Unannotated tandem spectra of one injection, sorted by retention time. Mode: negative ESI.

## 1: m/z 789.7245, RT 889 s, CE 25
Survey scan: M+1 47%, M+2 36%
peak_mz & rel_int \\
75.564 & 23 \\
83.718 & 26 \\
85.166 & 21 \\
92.620 & 21 \\
94.922 & 20 \\
97.477 & 100 \\
97.483 & 36 \\
97.999 & 23 \\
176.670 & 25 \\
655.562 & 30 \\

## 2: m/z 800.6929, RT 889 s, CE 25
peak_mz & rel_int \\
163.139 & 71 \\
241.217 & 92 \\
529.801 & 86 \\
764.722 & 100 \\
779.367 & 74 \\

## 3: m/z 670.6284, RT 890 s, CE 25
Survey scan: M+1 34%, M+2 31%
peak_mz & rel_int \\
78.431 & 37 \\
97.475 & 85 \\
97.482 & 100 \\
156.200 & 29 \\
181.804 & 35 \\
193.999 & 36 \\

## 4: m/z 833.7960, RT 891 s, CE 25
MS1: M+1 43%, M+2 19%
peak_mz & rel_int \\
97.480 & 100 \\
125.802 & 26 \\
137.866 & 24 \\
265.965 & 29 \\
584.078 & 29 \\

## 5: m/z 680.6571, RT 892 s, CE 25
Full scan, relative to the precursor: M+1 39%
peak_mz & rel_int \\
140.052 & 85 \\
233.951 & 100 \\
526.538 & 95 \\
569.095 & 98 \\

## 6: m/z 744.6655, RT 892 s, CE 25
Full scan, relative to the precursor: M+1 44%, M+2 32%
peak_mz & rel_int \\
129.057 & 79 \\
199.144 & 82 \\
273.000 & 77 \\
320.332 & 72 \\
418.096 & 81 \\
464.269 & 86 \\
491.928 & 100 \\
530.367 & 90 \\

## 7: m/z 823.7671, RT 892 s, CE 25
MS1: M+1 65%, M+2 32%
peak_mz & rel_int \\
655.622 & 100 \\
696.413 & 86 \\
714.169 & 73 \\
807.910 & 73 \\

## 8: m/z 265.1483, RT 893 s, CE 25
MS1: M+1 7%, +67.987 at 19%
peak_mz & rel_int \\
96.958 & 13 \\
97.478 & 11 \\
105.815 & 5 \\
219.845 & 8 \\
265.148 & 100 \\

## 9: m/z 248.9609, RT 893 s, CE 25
peak_mz & rel_int \\
112.984 & 100 \\

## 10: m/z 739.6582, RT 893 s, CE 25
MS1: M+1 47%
peak_mz & rel_int \\
223.072 & 98 \\
308.713 & 100 \\
319.309 & 100 \\

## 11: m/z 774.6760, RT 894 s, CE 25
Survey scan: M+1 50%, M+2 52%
peak_mz & rel_int \\
84.867 & 9 \\
304.264 & 12 \\
618.508 & 12 \\
738.703 & 100 \\
774.672 & 20 \\

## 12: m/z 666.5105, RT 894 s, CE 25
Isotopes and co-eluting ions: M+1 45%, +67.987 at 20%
peak_mz & rel_int \\
78.957 & 22 \\
152.995 & 48 \\
179.922 & 13 \\
241.216 & 100 \\
288.293 & 25 \\
377.208 & 49 \\
478.836 & 15 \\
621.121 & 14 \\
666.509 & 27 \\

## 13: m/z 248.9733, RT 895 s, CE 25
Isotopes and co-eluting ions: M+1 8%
peak_mz & rel_int \\
112.984 & 2 \\
248.973 & 100 \\

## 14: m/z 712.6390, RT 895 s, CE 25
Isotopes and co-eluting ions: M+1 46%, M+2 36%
peak_mz & rel_int \\
94.986 & 64 \\
97.474 & 65 \\
97.480 & 100 \\
106.002 & 57 \\
182.202 & 69 \\

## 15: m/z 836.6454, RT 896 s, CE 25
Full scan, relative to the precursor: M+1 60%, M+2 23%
peak_mz & rel_int \\
100.932 & 26 \\
115.919 & 95 \\
140.850 & 7 \\
158.975 & 100 \\
608.618 & 8 \\

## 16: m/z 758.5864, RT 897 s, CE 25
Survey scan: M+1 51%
peak_mz & rel_int \\
77.993 & 4 \\
78.917 & 10 \\
80.915 & 100 \\
197.189 & 4 \\
222.925 & 4 \\
327.194 & 4 \\
386.316 & 4 \\
403.327 & 4 \\
550.988 & 4 \\
739.758 & 5 \\

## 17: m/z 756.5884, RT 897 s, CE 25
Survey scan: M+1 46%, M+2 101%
peak_mz & rel_int \\
78.917 & 100 \\
245.246 & 5 \\
386.793 & 5 \\
529.676 & 5 \\
646.116 & 6 \\
673.346 & 6 \\

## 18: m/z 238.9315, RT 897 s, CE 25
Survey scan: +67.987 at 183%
peak_mz & rel_int \\
102.956 & 100 \\
112.984 & 7 \\
184.149 & 4 \\
195.140 & 10 \\

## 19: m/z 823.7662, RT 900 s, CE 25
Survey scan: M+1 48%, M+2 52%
peak_mz & rel_int \\
225.999 & 100 \\
295.344 & 91 \\
297.907 & 89 \\
402.126 & 94 \\
423.012 & 82 \\
586.922 & 98 \\
666.788 & 98 \\

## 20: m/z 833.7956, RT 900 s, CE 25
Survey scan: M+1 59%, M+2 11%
peak_mz & rel_int \\
89.283 & 28 \\
94.420 & 26 \\
97.474 & 41 \\
97.480 & 100 \\
504.222 & 35 \\
773.608 & 37 \\

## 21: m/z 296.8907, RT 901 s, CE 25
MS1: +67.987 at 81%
peak_mz & rel_int \\
92.927 & 100 \\
102.956 & 65 \\
158.964 & 12 \\

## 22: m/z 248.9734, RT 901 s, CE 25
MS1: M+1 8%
peak_mz & rel_int \\
112.984 & 2 \\
248.973 & 100 \\

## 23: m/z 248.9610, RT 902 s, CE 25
peak_mz & rel_int \\
112.984 & 100 \\

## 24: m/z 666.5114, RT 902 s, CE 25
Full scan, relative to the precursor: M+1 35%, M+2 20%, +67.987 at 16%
peak_mz & rel_int \\
84.924 & 19 \\
152.995 & 64 \\
167.906 & 19 \\
189.773 & 17 \\
241.217 & 100 \\
288.293 & 33 \\
377.211 & 52 \\
395.219 & 35 \\
530.896 & 20 \\
666.513 & 28 \\

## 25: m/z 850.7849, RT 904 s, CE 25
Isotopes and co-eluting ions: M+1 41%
peak_mz & rel_int \\
154.942 & 91 \\
155.097 & 79 \\
238.930 & 86 \\
374.905 & 87 \\
377.715 & 100 \\
415.916 & 85 \\

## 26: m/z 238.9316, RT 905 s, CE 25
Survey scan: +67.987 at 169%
peak_mz & rel_int \\
102.956 & 100 \\
112.984 & 11 \\
145.996 & 4 \\
195.139 & 6 \\

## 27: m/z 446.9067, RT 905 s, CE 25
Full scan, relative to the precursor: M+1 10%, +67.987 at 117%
peak_mz & rel_int \\
91.336 & 9 \\
97.474 & 21 \\
97.481 & 62 \\
121.404 & 10 \\
174.955 & 100 \\
199.872 & 9 \\
242.943 & 33 \\
295.456 & 9 \\

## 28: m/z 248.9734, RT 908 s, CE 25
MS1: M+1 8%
peak_mz & rel_int \\
112.984 & 2 \\
248.973 & 100 \\

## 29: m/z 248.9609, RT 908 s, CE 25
peak_mz & rel_int \\
112.984 & 100 \\

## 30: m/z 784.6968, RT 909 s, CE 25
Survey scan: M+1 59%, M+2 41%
peak_mz & rel_int \\
76.661 & 19 \\
97.478 & 100 \\
110.259 & 20 \\
120.338 & 17 \\
122.723 & 19 \\
140.747 & 19 \\
240.927 & 19 \\
368.466 & 19 \\
784.693 & 23 \\

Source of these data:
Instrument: Thermo Q Exactive Orbitrap
Sample: method: negative ion mode; run type: pooled QC; material: Renal cancer cells (RCC4); chromatography: Reversed phase; ACQUITY UPLC CSH C18 (150 x 2.1mm,1.7um); sample source: Renal cancer cells (RCC4) Factor Value[Ion
Title: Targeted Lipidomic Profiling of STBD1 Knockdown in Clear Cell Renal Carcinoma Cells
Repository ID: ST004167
